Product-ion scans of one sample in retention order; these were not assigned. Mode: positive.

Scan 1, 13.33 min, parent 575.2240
90.975 = 41
220.929 = 47
233.073 = 137
238.904 = 45
259.110 = 46
261.106 = 402
262.108 = 102
337.104 = 999
338.109 = 178
365.134 = 704
366.141 = 135
371.852 = 43
438.161 = 48

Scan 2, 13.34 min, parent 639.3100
140.051 = 76
263.194 = 104
270.132 = 54
288.917 = 53
297.162 = 53
315.926 = 74
323.149 = 61
324.157 = 55
324.198 = 105
325.197 = 999
326.199 = 257
337.104 = 301
338.111 = 141
343.816 = 68
365.144 = 68
372.814 = 59
383.367 = 52
403.835 = 76

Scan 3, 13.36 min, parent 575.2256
233.072 = 47
261.109 = 554
262.110 = 165
283.018 = 49
325.011 = 44
337.103 = 999
338.106 = 427
339.123 = 49
365.134 = 822
366.138 = 148
367.125 = 51
439.074 = 45
484.183 = 57

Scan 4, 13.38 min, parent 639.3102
236.980 = 85
285.088 = 70
290.961 = 62
304.834 = 67
323.139 = 63
325.199 = 999
325.320 = 59
337.047 = 66
337.104 = 674
338.107 = 126
376.904 = 67
402.833 = 75
402.869 = 62
427.111 = 99
451.531 = 77
558.697 = 71
567.744 = 65
573.759 = 61

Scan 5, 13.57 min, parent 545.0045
108.948 = 41
215.022 = 68
233.070 = 48
249.049 = 44
273.040 = 44
337.101 = 999
338.106 = 107
371.085 = 54
399.067 = 103
400.087 = 91
418.084 = 44

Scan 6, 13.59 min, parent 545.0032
105.032 = 65
215.021 = 98
233.073 = 228
247.027 = 49
248.978 = 50
265.935 = 46
337.103 = 999
338.098 = 62
371.080 = 45
384.096 = 50
389.085 = 78
391.746 = 48
399.074 = 146
400.071 = 102
417.085 = 188
428.701 = 49
444.782 = 52
464.010 = 47

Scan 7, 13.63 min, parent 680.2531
337.103 = 578
338.105 = 156
365.136 = 999
366.139 = 206

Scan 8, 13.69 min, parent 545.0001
149.980 = 45
233.073 = 161
234.076 = 46
249.041 = 71
285.058 = 60
298.818 = 42
334.993 = 42
337.103 = 999
338.105 = 66
355.195 = 55
399.073 = 149
421.739 = 47
487.785 = 43
500.134 = 46
503.803 = 65

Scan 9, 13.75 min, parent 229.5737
105.028 = 999
106.034 = 95
112.956 = 156
113.960 = 84
116.961 = 96
131.972 = 282
132.896 = 77
136.887 = 75
149.056 = 336
150.060 = 170
168.921 = 100
173.927 = 75
178.999 = 89
180.974 = 75
184.857 = 75
191.922 = 97
202.010 = 83
215.023 = 245

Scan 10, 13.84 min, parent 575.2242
167.007 = 63
182.977 = 85
258.917 = 50
259.086 = 50
261.107 = 413
262.111 = 98
263.001 = 62
293.842 = 71
337.102 = 928
337.151 = 62
338.109 = 289
365.134 = 999
365.221 = 59
366.139 = 157
371.014 = 63
383.082 = 63
384.059 = 73
492.872 = 63

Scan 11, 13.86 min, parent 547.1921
233.074 = 136
337.103 = 999
338.105 = 210
339.107 = 62
417.080 = 57

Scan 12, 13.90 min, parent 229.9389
105.029 = 999
105.065 = 116
108.057 = 76
113.960 = 200
130.975 = 75
135.994 = 77
136.917 = 73
144.886 = 79
147.046 = 79
149.057 = 159
150.061 = 110
178.998 = 121
197.006 = 91
205.129 = 87
210.985 = 82
215.021 = 166
218.970 = 75
226.778 = 73

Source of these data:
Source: Homo sapiens
Mass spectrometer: maXis
Study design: Swab samples from pediatric cystic fibrosis patients were profiled by LC-MS/MS for metabolomics.
Method: maXis LC-MS/MS
Clinical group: pediatric cystic fibrosis
Title: Pediatric CF samples
